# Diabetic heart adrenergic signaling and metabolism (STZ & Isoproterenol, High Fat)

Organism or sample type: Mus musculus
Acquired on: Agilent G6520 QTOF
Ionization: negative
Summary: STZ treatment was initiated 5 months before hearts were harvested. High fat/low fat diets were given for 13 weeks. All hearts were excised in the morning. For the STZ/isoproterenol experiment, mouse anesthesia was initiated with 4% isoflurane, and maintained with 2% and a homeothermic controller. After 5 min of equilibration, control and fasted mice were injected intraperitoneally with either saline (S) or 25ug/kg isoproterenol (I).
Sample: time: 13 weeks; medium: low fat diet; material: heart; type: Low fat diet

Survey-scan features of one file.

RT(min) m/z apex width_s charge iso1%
1.94 507.238 1.4e3 18 - -
1.94 563.316 1.4e3 12 - -
1.94 357.925 1.2e3 17 - -
1.94 537.264 1.1e3 11 - -
1.94 468.239 1.1e3 12 - -
1.94 508.328 1.0e3 6 - -
1.94 596.295 8.7e2 7 - -
1.94 614.276 8.1e2 8 - -
1.94 363.215 7.8e2 13 - -
1.96 564.526 4.0e3 17 1 37
1.96 157.119 4.0e3 15 - -
1.96 584.345 2.1e3 16 - -
1.96 152.993 1.3e3 18 - -
1.96 529.282 1.2e3 9 - -
1.96 322.269 1.2e3 11 - -
1.96 308.276 1.2e3 12 - -
1.96 484.242 1.1e3 11 - -
1.96 511.277 1.0e3 11 - -
1.96 171.098 1.0e3 9 - -
1.96 228.195 9.8e2 5 - -
1.96 631.325 9.7e2 8 - -
1.96 560.315 9.4e2 7 - -
1.96 469.935 9.3e2 21 - -
1.96 471.232 8.3e2 6 - -
1.97 170.024 3.3e3 16 - -
1.97 585.334 2.7e3 15 1 42
1.97 539.332 2.4e3 14 - -
1.97 441.276 1.8e3 8 - -
1.97 295.240 1.8e3 9 - -
1.97 474.222 1.7e3 12 - -
1.97 540.328 1.2e3 13 - -
1.97 455.304 1.1e3 11 - -
1.97 660.252 1.0e3 13 - -
1.97 453.287 9.6e2 6 - -
1.97 502.276 8.8e2 10 - -
1.99 541.354 3.4e3 18 - -
1.99 134.045 1.9e3 17 - -
1.99 464.289 1.6e3 12 - -
1.99 474.214 1.6e3 11 - -
1.99 343.218 1.5e3 11 - -
1.99 287.229 1.5e3 12 - -
1.99 513.314 1.3e3 13 - -
1.99 367.231 1.2e3 11 - -
1.99 341.202 1.2e3 10 - -
1.99 892.586 1.0e3 18 1 67
1.99 420.274 1.0e3 11 - -
1.99 817.620 9.5e2 9 - -
1.99 616.553 9.0e2 7 - -
1.99 357.275 8.2e2 10 - -
2.01 277.210 3.6e3 17 - -
2.01 265.107 1.8e3 8 - -
2.01 387.263 1.6e3 16 - -
2.01 868.575 1.4e3 8 - -
2.01 326.298 1.4e3 13 - -
2.01 324.283 1.3e3 13 - -
2.01 146.078 1.1e3 20 - -
2.01 749.510 1.1e3 15 - -
2.01 241.186 1.1e3 10 - -
2.01 479.302 1.0e3 12 - -
2.01 751.527 9.7e2 14 - -
2.01 662.268 9.7e2 10 - -
2.01 818.577 8.7e2 18 - -
2.01 395.251 8.3e2 7 - -
2.02 599.222 3.1e3 16 1 54
2.02 528.294 2.6e3 21 - -
2.02 279.117 1.9e3 15 - -
2.02 269.225 1.4e3 10 - -
2.02 693.958 1.2e3 33 - -
2.02 323.274 9.7e2 5 - -
2.02 338.318 9.6e2 7 - -
2.02 237.180 9.6e2 10 - -
2.02 819.599 8.3e2 6 - -
2.04 144.043 3.3e3 15 - -
2.04 462.282 2.8e3 19 - -
2.04 443.322 2.6e3 18 - -
2.04 620.583 2.5e3 14 - -
2.04 371.063 2.2e3 7 - -
2.04 168.063 1.7e3 16 - -
2.04 341.206 1.5e3 6 - -
2.04 298.265 1.5e3 10 - -
2.04 333.271 1.2e3 6 - -
2.04 145.045 9.9e2 12 - -
2.04 399.276 9.3e2 9 - -
2.05 123.009 2.1e3 17 - -
2.05 644.579 1.9e3 14 - -
2.05 278.120 1.6e3 21 - -
2.05 479.173 1.5e3 10 1 48
2.05 239.231 1.4e3 13 - -
2.05 420.267 8.9e2 7 - -
2.05 366.328 8.6e2 8 - -
2.07 311.285 3.5e3 9 - -
2.07 93.033 2.6e3 13 - -
2.07 648.614 2.1e3 14 1 47
2.07 345.273 1.9e3 14 - -
2.07 213.122 1.7e3 17 - -
2.07 601.224 1.1e3 7 - -
2.07 421.278 1.0e3 5 - -
2.07 845.635 9.0e2 13 - -
2.07 125.034 8.7e2 10 - -
2.07 146.023 8.6e2 12 - -
2.09 211.076 3.2e3 13 - -
2.09 112.049 2.2e3 17 - -
2.09 287.155 1.9e3 22 - -
2.09 793.290 1.3e3 15 - -
2.09 708.631 1.3e3 11 - -
2.09 243.060 1.2e3 7 - -
2.09 624.547 1.1e3 20 - -
2.09 621.587 9.2e2 11 - -
2.10 285.093 4.1e3 10 1 22
2.10 634.601 4.0e3 11 1 47
2.10 551.328 4.0e3 13 - -
2.10 371.060 3.8e3 9 1 33
2.10 149.007 3.2e3 9 - -
2.10 224.024 2.8e3 5 - -
2.10 694.620 2.3e3 8 - -
2.10 473.372 2.2e3 13 - -
2.10 225.020 2.0e3 10 - -
2.10 359.110 2.0e3 7 - -
2.10 91.020 1.8e3 10 - -
2.10 343.311 1.8e3 13 - -
2.10 675.504 1.7e3 5 - -
2.10 404.295 8.8e2 7 - -
2.10 92.926 8.6e2 8 - -
2.12 896.617 4.1e3 14 1 52
2.12 445.353 2.9e3 6 - -
2.12 850.483 2.7e3 7 - -
2.12 708.624 1.9e3 10 - -
2.12 263.111 1.5e3 11 - -
2.12 402.312 1.4e3 8 - -
2.12 725.519 1.2e3 35 - -
2.12 716.576 8.6e2 17 - -
2.14 748.515 3.9e3 10 1 52
2.14 601.490 3.1e3 7 - -
2.14 776.546 2.9e3 12 1 55
2.14 269.050 2.4e3 11 - -
2.14 698.504 2.1e3 10 1 65
2.14 850.630 2.1e3 11 - -
2.14 754.545 1.9e3 16 - -
2.14 818.567 1.7e3 6 - -
2.14 724.518 1.5e3 24 - -
2.14 819.590 1.5e3 11 - -
2.14 593.341 1.4e3 9 - -
2.14 222.094 1.3e3 16 - -
2.14 836.605 1.3e3 5 1 83
2.14 726.530 1.2e3 23 - -
2.14 804.558 1.1e3 8 - -
2.14 260.067 1.1e3 5 - -
2.14 746.507 1.1e3 5 - -
2.14 816.539 1.0e3 13 - -
2.14 143.043 9.1e2 13 - -
2.14 519.255 8.2e2 17 - -
2.15 421.136 4.1e3 31 1 32
2.15 419.284 4.0e3 10 1 36
2.15 258.069 3.5e3 10 - -
2.15 108.994 2.7e3 23 - -
2.15 281.033 2.5e3 16 - -
2.15 1009.726 2.1e3 8 1 61
2.15 449.167 1.7e3 14 - -
2.15 834.572 1.6e3 8 - -
2.15 767.535 1.6e3 21 - -
2.15 441.258 1.5e3 6 - -
2.15 1007.714 1.4e3 7 - -
2.15 768.533 1.3e3 10 1 79
2.15 1011.739 1.3e3 9 1 60
2.15 835.614 1.3e3 11 - -
2.15 509.348 1.2e3 5 - -
2.15 930.534 1.1e3 8 - -
2.15 937.989 1.0e3 13 - -
2.15 797.553 1.0e3 13 - -
2.17 587.310 2.7e3 13 - -
2.17 820.559 2.7e3 13 - -
2.17 421.288 2.5e3 10 - -
2.17 447.315 2.4e3 9 1 31
2.17 589.311 2.2e3 11 - -
2.17 513.325 2.2e3 8 - -
2.17 588.313 2.0e3 9 - -
2.17 199.034 2.0e3 15 - -
2.17 688.581 1.9e3 6 - -
2.17 697.497 1.3e3 10 - -
2.17 515.313 9.4e2 9 - -
2.17 780.556 8.8e2 10 - -
2.17 808.558 8.1e2 11 - -
2.19 1121.676 3.6e3 9 1 80
2.19 733.529 2.9e3 15 - -
2.19 445.358 1.4e3 9 - -
2.19 758.549 1.3e3 6 - -
2.19 695.498 1.3e3 10 - -
2.19 417.267 1.1e3 8 - -
2.19 423.302 9.7e2 12 - -
2.19 1035.740 8.3e2 8 - -
2.20 702.593 2.6e3 13 - -
2.20 759.547 1.6e3 13 - -
2.20 1121.995 1.6e3 20 1 37
2.20 646.588 1.4e3 6 - -
2.20 263.039 1.4e3 10 - -
2.20 696.574 1.4e3 6 - -
2.20 760.540 9.6e2 11 - -
2.20 613.412 9.2e2 7 - -
2.20 714.558 9.1e2 6 - -
2.20 825.582 9.1e2 11 1 69
2.20 746.525 8.0e2 7 - -
2.22 1017.200 3.8e3 9 1 69
2.22 1015.201 2.9e3 9 1 100
2.22 688.572 1.9e3 9 - -
2.22 580.334 1.6e3 7 1 56
2.22 599.315 8.4e2 5 - -
2.22 761.539 8.0e2 8 - -
2.24 124.005 2.2e3 14 - -
2.24 674.576 1.7e3 10 - -
2.24 700.585 1.3e3 8 - -
2.24 737.326 1.2e3 12 1 68
2.24 827.561 1.0e3 13 1 67
2.24 615.883 9.8e2 13 - -
2.24 247.040 8.4e2 9 - -
2.25 757.537 2.7e3 14 1 52
2.25 613.888 1.5e3 19 - -
2.25 737.558 1.3e3 9 - -
2.25 662.490 1.1e3 12 - -
2.25 631.976 8.0e2 11 - -
2.27 841.950 3.6e3 18 - -
2.27 755.528 3.0e3 10 1 59
2.27 604.512 2.1e3 10 - -
2.27 734.538 1.3e3 14 - -
2.27 745.910 1.1e3 14 - -
2.27 449.322 9.7e2 10 - -
2.27 889.944 9.1e2 14 - -
2.29 711.554 3.1e3 14 1 52
2.29 603.517 2.1e3 9 - -
2.29 1112.962 1.9e3 24 1 32
2.29 735.548 1.3e3 13 - -
2.29 938.974 1.2e3 23 - -
2.29 135.891 9.8e2 8 - -
2.29 728.548 8.3e2 6 - -
2.30 661.486 2.6e3 10 1 43
2.30 991.932 2.6e3 16 1 23
2.30 1159.970 2.1e3 15 - -
2.30 711.926 2.1e3 15 - -
2.30 1009.986 1.3e3 16 - -
2.30 739.568 1.1e3 13 - -
2.30 691.516 1.1e3 4 - -
2.32 707.519 4.1e3 8 1 39
2.32 687.572 3.3e3 15 - -
2.32 136.889 2.8e3 12 - -
2.32 709.537 2.3e3 12 1 53
2.32 751.554 2.0e3 14 - -
2.32 691.962 1.3e3 18 - -
2.32 937.985 1.0e3 48 - -
2.32 383.059 9.2e2 8 - -
2.34 93.033 4.0e3 9 - -
2.34 668.561 3.8e3 15 1 58
2.34 635.197 2.8e3 15 1 63
2.34 515.144 2.2e3 9 1 37
2.34 395.088 2.2e3 9 - -
2.34 278.167 1.9e3 5 - -
2.34 359.110 9.6e2 15 - -
2.34 322.071 9.3e2 7 - -
2.35 355.104 3.8e3 5 - -
2.35 519.101 2.3e3 4 - -
2.35 369.233 1.8e3 4 - -
2.35 357.105 1.6e3 12 - -
2.35 521.100 1.3e3 4 - -
2.37 514.294 4.1e3 8 - -
2.37 305.241 3.0e3 11 - -
2.37 331.259 3.0e3 7 - -
2.37 329.243 2.4e3 4 - -
2.37 516.288 1.8e3 7 - -
2.37 279.107 1.4e3 5 - -
2.37 726.531 8.2e2 10 - -
2.39 1126.649 2.7e3 8 1 79
2.39 271.095 2.1e3 10 - -
2.39 251.197 1.9e3 3 - -
2.39 612.312 1.7e3 5 - -
2.39 1193.656 1.5e3 4 - -
2.39 654.356 1.4e3 7 - -
2.39 476.304 1.2e3 8 - -
2.39 727.544 1.2e3 12 - -
2.39 309.216 1.1e3 4 - -
2.40 793.540 4.1e3 47 - -
2.40 1073.636 3.9e3 5 1 61
2.40 542.314 3.8e3 5 1 37
2.40 520.328 3.7e3 7 - -
2.40 990.563 3.5e3 5 1 53
2.40 500.349 3.4e3 6 1 33
2.40 256.231 3.4e3 10 - -
2.40 1004.579 3.2e3 6 - -
2.40 574.306 3.1e3 7 - -
2.40 567.318 3.0e3 4 - -
2.40 952.549 2.9e3 6 1 48
2.40 1002.561 2.9e3 5 - -
2.40 550.303 2.7e3 7 - -
2.40 776.554 2.3e3 5 - -
2.40 1000.553 1.9e3 5 - -
2.40 1150.683 1.9e3 5 1 64
2.40 498.332 1.8e3 5 - -
2.40 284.261 1.8e3 11 - -
2.40 896.616 1.8e3 70 - -
2.40 227.195 1.7e3 4 - -
2.40 551.302 1.7e3 7 - -
2.40 774.537 1.7e3 7 1 56
2.40 485.256 1.6e3 12 - -
2.40 966.564 1.6e3 5 - -
2.40 289.054 1.6e3 46 - -
2.40 1016.578 1.5e3 5 - -
2.40 415.297 1.4e3 5 - -
2.40 594.354 1.3e3 7 - -
2.40 145.012 1.3e3 7 - -
2.40 818.582 1.2e3 30 - -
2.40 277.206 1.2e3 9 - -
2.40 1014.563 1.2e3 4 - -
2.40 750.541 9.8e2 15 - -
2.42 608.374 4.1e3 6 - -
2.42 269.208 3.7e3 6 - -
2.42 1101.665 3.3e3 5 1 53
2.42 518.311 2.9e3 7 - -
2.42 576.318 2.8e3 8 - -
2.42 1103.687 2.6e3 6 1 49
2.42 460.250 2.6e3 6 - -
2.42 478.289 2.6e3 9 - -
2.42 954.563 1.9e3 6 1 55
2.42 1018.593 1.7e3 6 1 57
2.42 472.318 1.7e3 7 - -
2.42 957.581 1.6e3 7 - -
2.42 970.593 1.3e3 5 - -
2.42 592.340 1.3e3 7 - -
2.42 1006.589 1.2e3 5 - -
2.42 981.576 1.2e3 4 1 81
2.42 78.958 1.1e3 6 - -
2.42 202.105 1.1e3 8 - -
2.42 994.594 9.7e2 4 - -
2.42 488.268 9.4e2 6 - -
2.42 788.519 9.3e2 9 - -
2.42 1047.623 9.0e2 4 - -
2.44 928.550 4.0e3 7 1 45
2.44 958.594 3.6e3 7 1 53
2.44 479.291 3.3e3 7 - -
2.44 918.565 2.9e3 7 1 51
2.44 570.334 2.6e3 9 - -
2.44 1105.712 2.5e3 7 1 52
2.44 124.999 2.4e3 8 - -
2.44 569.352 2.4e3 6 - -
2.44 944.578 2.0e3 6 1 52
2.44 491.234 1.7e3 4 - -
2.44 271.221 1.7e3 6 - -
2.44 942.564 1.6e3 7 1 72
2.44 242.079 1.5e3 7 - -
2.44 419.250 1.5e3 8 - -
2.44 393.237 1.4e3 7 - -
2.44 972.610 1.4e3 7 1 51
2.44 451.266 1.3e3 6 - -
2.44 503.281 1.0e3 5 - -
2.45 946.596 3.9e3 7 1 60
2.45 356.096 3.5e3 8 - -
2.45 296.076 3.2e3 9 - -
2.45 241.177 3.0e3 8 - -
2.45 492.297 2.9e3 9 - -
2.45 526.302 1.8e3 6 - -
2.45 423.243 1.6e3 8 - -
2.45 334.049 1.3e3 8 - -
2.45 444.287 1.0e3 4 - -
2.45 445.235 8.1e2 7 - -
2.47 332.052 4.0e3 8 - -
2.47 618.331 4.0e3 6 1 32
2.47 1081.669 3.6e3 8 1 58
2.47 431.210 2.9e3 9 - -
2.47 496.273 2.9e3 10 - -
2.47 243.191 1.9e3 5 - -
2.47 239.160 1.7e3 9 - -
2.47 125.030 1.7e3 8 - -
2.47 634.367 1.6e3 7 1 43
2.47 336.321 7.9e2 8 - -
2.49 467.185 2.6e3 6 - -
2.49 493.199 2.0e3 11 - -
2.49 572.333 1.6e3 7 - -
2.49 521.235 1.1e3 8 - -
2.49 227.063 1.1e3 15 - -
2.49 466.299 1.0e3 6 - -
2.49 611.392 9.4e2 9 - -
2.49 473.254 8.1e2 6 - -
2.50 495.214 3.0e3 6 - -
2.50 588.252 2.1e3 6 - -
2.50 215.160 1.9e3 7 - -
2.50 509.228 1.6e3 5 - -
2.50 278.059 7.8e2 11 - -
2.52 612.371 1.2e3 9 - -
2.52 136.889 1.2e3 13 - -
2.52 581.948 1.1e3 17 - -
2.52 844.930 8.0e2 16 - -
2.54 263.040 1.8e3 16 - -
2.54 794.934 1.0e3 17 - -
2.55 872.567 1.7e3 28 1 51
2.55 248.969 1.2e3 7 - -
2.57 187.129 2.2e3 11 - -
2.59 154.943 1.7e3 56 - -
2.59 636.201 8.7e2 21 - -
2.60 263.107 1.2e3 15 - -
2.60 430.965 9.6e2 16 - -
2.62 850.482 2.2e3 24 - -
2.62 141.014 1.3e3 81 - -
2.62 519.099 1.0e3 10 - -
2.64 698.514 8.0e2 13 - -
